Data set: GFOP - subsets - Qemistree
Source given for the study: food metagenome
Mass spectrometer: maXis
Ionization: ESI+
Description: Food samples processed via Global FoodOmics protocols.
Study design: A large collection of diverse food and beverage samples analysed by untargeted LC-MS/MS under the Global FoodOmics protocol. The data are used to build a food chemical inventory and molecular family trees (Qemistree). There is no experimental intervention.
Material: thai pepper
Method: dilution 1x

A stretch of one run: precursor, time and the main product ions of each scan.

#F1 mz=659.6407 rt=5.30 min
```
279.0402,"100.0"
468.2112,"40.3"
321.0511,"25.4"
389.0421,"20.1"
261.0301,"18.5"
237.0305,"13.8"
335.0661,"12.7"
469.2152,"10.3"
467.0728,"10.2"
280.0415,"9.9"
306.1552,"9.9"
466.1969,"9.0"
450.1996,"8.5"
144.1016,"8.4"
84.0828,"8.0"
219.0202,"7.8"
347.0309,"6.6"
129.0568,"6.3"
407.0511,"6.0"
127.0393,"5.6"
145.0498,"5.3"
85.0299,"5.0"
121.1029,"4.9"
161.1345,"4.8"
135.1183,"4.6"
147.1185,"4.4"
149.1308,"4.4"
201.0069,"4.2"
```

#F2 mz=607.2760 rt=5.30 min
```
289.0544,"100.0"
607.2763,"42.5"
287.0388,"34.7"
245.0649,"12.7"
290.0582,"11.4"
243.0496,"6.9"
```

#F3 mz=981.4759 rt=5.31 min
```
981.4760,"100.0"
468.2106,"91.7"
469.2125,"21.6"
451.1089,"20.0"
466.1936,"14.0"
449.0921,"13.8"
450.1995,"13.2"
144.1038,"12.6"
306.1549,"9.2"
145.0519,"7.8"
84.0822,"7.7"
129.0554,"7.5"
249.0597,"7.4"
231.0515,"7.3"
467.0762,"5.8"
407.1177,"5.3"
127.0407,"4.9"
490.1940,"4.9"
405.0990,"4.6"
271.2416,"4.5"
756.4598,"4.4"
452.1084,"4.1"
429.2637,"4.0"
135.1168,"3.8"
147.0658,"3.8"
```

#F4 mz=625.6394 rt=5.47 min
```
622.0305,"100.0"
623.0339,"51.9"
540.0074,"14.3"
624.0366,"8.6"
477.9914,"6.5"
558.0165,"6.0"
541.0110,"4.5"
```

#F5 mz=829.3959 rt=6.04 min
```
146.0607,"100.0"
291.1133,"64.7"
619.2571,"39.2"
355.1308,"24.8"
293.1293,"24.3"
309.1242,"22.9"
620.2605,"18.8"
500.1829,"15.7"
474.2049,"15.4"
120.0818,"14.3"
292.1164,"12.8"
270.1127,"11.1"
147.0639,"9.5"
265.1351,"9.3"
417.1822,"8.8"
829.3950,"8.1"
118.0662,"7.5"
217.1341,"7.5"
501.1875,"6.6"
294.1335,"5.8"
211.1446,"5.6"
429.1811,"5.5"
475.2085,"5.5"
356.1330,"5.4"
310.1290,"5.1"
602.2301,"4.6"
282.1132,"4.2"
329.1520,"4.0"
```

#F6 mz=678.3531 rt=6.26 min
```
514.3032,"100.0"
478.2807,"37.8"
678.3539,"33.2"
515.3051,"30.9"
147.0447,"25.7"
452.2659,"23.8"
496.2914,"22.9"
337.1062,"13.1"
420.2380,"11.0"
165.0548,"11.0"
484.2971,"10.8"
479.2822,"9.9"
453.2663,"8.7"
127.0393,"8.5"
160.0612,"7.9"
402.2336,"7.3"
365.1375,"6.9"
675.3074,"6.9"
532.3192,"6.4"
374.2305,"6.2"
485.2944,"6.1"
294.2423,"5.8"
403.2335,"5.7"
516.3084,"5.3"
468.3033,"5.0"
497.2894,"4.8"
533.3156,"4.6"
421.2384,"4.2"
```

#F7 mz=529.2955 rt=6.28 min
```
529.2952,"100.0"
365.2325,"18.7"
367.2429,"12.5"
366.2378,"9.7"
411.2753,"4.0"
```

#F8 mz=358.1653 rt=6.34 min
```
156.0376,"100.0"
149.0117,"39.6"
277.1393,"30.8"
131.0026,"29.0"
167.0226,"26.7"
311.0667,"26.5"
335.1916,"25.8"
177.0077,"23.8"
158.9969,"23.3"
317.1814,"17.8"
228.0572,"17.5"
189.0067,"14.9"
147.0316,"14.6"
98.9760,"14.5"
293.0552,"13.3"
219.0130,"11.9"
237.0643,"11.0"
191.0243,"10.5"
209.0326,"9.2"
97.0276,"9.1"
237.0251,"9.0"
203.0254,"8.5"
95.0868,"8.0"
201.0107,"7.8"
221.0320,"7.8"
127.0367,"7.3"
165.0419,"7.0"
358.1683,"7.0"
```

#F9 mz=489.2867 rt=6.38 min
```
147.0447,"100.0"
165.0552,"23.9"
325.2393,"21.7"
148.0497,"10.3"
143.0324,"6.0"
119.0505,"5.7"
133.1006,"5.5"
135.1161,"5.2"
326.2435,"4.9"
```

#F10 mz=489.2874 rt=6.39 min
```
147.0451,"100.0"
165.0542,"29.0"
325.2368,"21.7"
148.0483,"14.2"
135.1140,"5.6"
107.0852,"5.2"
326.2381,"5.1"
215.1826,"4.7"
147.1125,"4.5"
341.1689,"4.3"
119.0431,"4.3"
```

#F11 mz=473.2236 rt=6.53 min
```
327.1858,"100.0"
309.1732,"52.4"
328.1893,"25.7"
310.1821,"11.4"
473.2213,"5.1"
```

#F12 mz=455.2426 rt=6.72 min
```
455.2456,"100.0"
291.1917,"40.0"
292.2016,"7.5"
187.0377,"4.9"
140.0719,"3.3"
```

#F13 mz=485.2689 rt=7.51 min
```
321.2406,"100.0"
148.9987,"88.1"
337.2758,"68.7"
338.2788,"19.8"
322.2468,"18.5"
95.0863,"14.3"
218.9970,"11.3"
167.0079,"7.3"
223.0361,"6.5"
187.0362,"5.6"
150.0029,"4.9"
105.0697,"4.4"
```

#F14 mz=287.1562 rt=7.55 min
```
180.0803,"100.0"
181.0866,"30.4"
198.1172,"28.9"
183.1056,"11.0"
197.1104,"7.6"
182.0941,"6.4"
```

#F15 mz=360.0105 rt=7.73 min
```
358.3704,"100.0"
340.3581,"11.1"
88.0738,"5.4"
```

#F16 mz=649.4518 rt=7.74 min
```
649.4512,"100.0"
337.1049,"25.7"
456.2353,"3.1"
338.1101,"3.1"
455.2342,"2.1"
```

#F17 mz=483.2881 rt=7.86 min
```
327.1866,"100.0"
483.2916,"65.6"
309.1752,"41.4"
318.2151,"37.3"
327.2579,"16.7"
319.2224,"12.0"
328.1900,"11.6"
318.7162,"9.6"
192.1064,"7.0"
201.1140,"6.4"
345.1985,"5.8"
81.0712,"5.5"
133.1032,"5.1"
331.1724,"5.1"
135.1157,"5.0"
95.0836,"4.7"
235.2081,"4.2"
```

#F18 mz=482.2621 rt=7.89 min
```
327.1855,"100.0"
309.1752,"53.4"
318.2141,"37.2"
328.1900,"16.5"
319.2241,"16.2"
327.2534,"15.2"
318.7172,"12.2"
147.0452,"12.1"
95.0860,"11.0"
345.1974,"10.8"
192.1104,"10.4"
83.0868,"5.5"
310.1761,"4.8"
131.0084,"4.5"
```

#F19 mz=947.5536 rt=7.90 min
```
947.5519,"100.0"
783.5059,"9.9"
944.5325,"7.1"
457.2557,"6.0"
784.5094,"5.6"
513.2847,"5.1"
943.5312,"3.2"
826.5483,"3.1"
945.5165,"2.7"
147.0439,"2.7"
827.5580,"2.4"
514.2966,"2.0"
327.2526,"1.9"
335.2640,"1.7"
619.4579,"1.7"
```

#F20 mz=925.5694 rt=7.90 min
```
327.2546,"100.0"
147.0449,"66.3"
579.4642,"43.6"
328.2574,"16.8"
473.2957,"14.3"
725.4958,"13.1"
309.2466,"12.6"
580.4666,"11.6"
235.2091,"9.5"
148.0475,"6.6"
726.5089,"6.5"
253.2168,"6.0"
487.4190,"5.4"
922.0134,"5.3"
474.2838,"4.7"
505.4226,"4.7"
743.5102,"4.7"
923.0162,"4.6"
491.3086,"4.2"
217.1966,"4.1"
```

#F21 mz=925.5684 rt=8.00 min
```
327.2545,"100.0"
147.0444,"94.6"
579.4642,"46.6"
328.2582,"20.0"
473.2910,"19.0"
580.4595,"14.2"
309.2398,"13.4"
148.0482,"13.0"
725.5062,"8.4"
235.2072,"7.6"
491.3049,"7.4"
922.0319,"7.3"
253.2184,"6.4"
474.2901,"5.8"
743.5134,"5.4"
726.4955,"5.3"
907.5621,"4.7"
217.1938,"4.6"
135.1167,"4.3"
923.0452,"4.3"
```

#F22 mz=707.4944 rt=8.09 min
```
707.4954,"100.0"
147.0444,"9.2"
235.2079,"8.5"
505.4312,"4.2"
217.1945,"3.9"
253.2178,"3.8"
137.1329,"2.4"
```

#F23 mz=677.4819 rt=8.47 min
```
677.4839,"100.0"
184.0728,"29.4"
365.1327,"9.8"
659.4725,"5.5"
```

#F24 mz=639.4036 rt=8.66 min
```
639.4044,"100.0"
581.3601,"25.8"
582.3611,"10.9"
475.2805,"5.5"
547.3446,"4.9"
533.3224,"3.6"
621.4010,"2.8"
636.2777,"2.3"
```

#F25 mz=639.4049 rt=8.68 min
```
639.4031,"100.0"
581.3632,"31.7"
582.3658,"15.0"
637.3026,"6.4"
547.3308,"4.7"
548.3337,"3.3"
489.2994,"3.2"
475.2754,"3.0"
```

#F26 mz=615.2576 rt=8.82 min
```
539.2433,"100.0"
540.2451,"42.7"
491.3735,"10.8"
541.2531,"7.5"
```

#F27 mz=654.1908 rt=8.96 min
```
594.1693,"100.0"
595.1734,"42.4"
596.1685,"42.2"
597.1721,"12.8"
494.1564,"7.4"
337.1068,"6.7"
654.1908,"6.2"
520.1316,"6.0"
521.1382,"5.9"
539.2405,"5.7"
522.1432,"5.1"
496.1527,"4.6"
495.1595,"4.2"
```

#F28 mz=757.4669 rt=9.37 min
```
613.4479,"100.0"
277.1806,"89.5"
614.4532,"42.7"
137.0595,"33.2"
249.1853,"20.6"
278.1827,"16.0"
351.2159,"10.8"
337.2755,"10.7"
184.0737,"10.4"
231.1758,"9.5"
631.4575,"6.9"
295.1920,"6.5"
615.4512,"6.2"
250.1850,"5.1"
632.4575,"4.6"
135.1192,"4.1"
```

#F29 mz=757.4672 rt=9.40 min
```
277.1794,"100.0"
613.4477,"88.0"
614.4512,"30.6"
137.0600,"23.2"
249.1860,"22.2"
278.1841,"21.6"
231.1759,"13.0"
351.2150,"11.8"
337.2726,"8.4"
615.4568,"7.6"
184.0743,"6.7"
631.4551,"6.6"
183.0419,"6.2"
203.1804,"5.2"
575.5037,"4.8"
295.1938,"4.6"
232.1827,"4.1"
```

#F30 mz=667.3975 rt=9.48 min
```
541.3873,"100.0"
667.3967,"70.8"
542.3894,"32.6"
148.9980,"25.0"
287.0550,"12.5"
519.4045,"9.6"
559.3979,"6.6"
543.4019,"5.8"
387.1540,"5.2"
467.2539,"4.7"
```
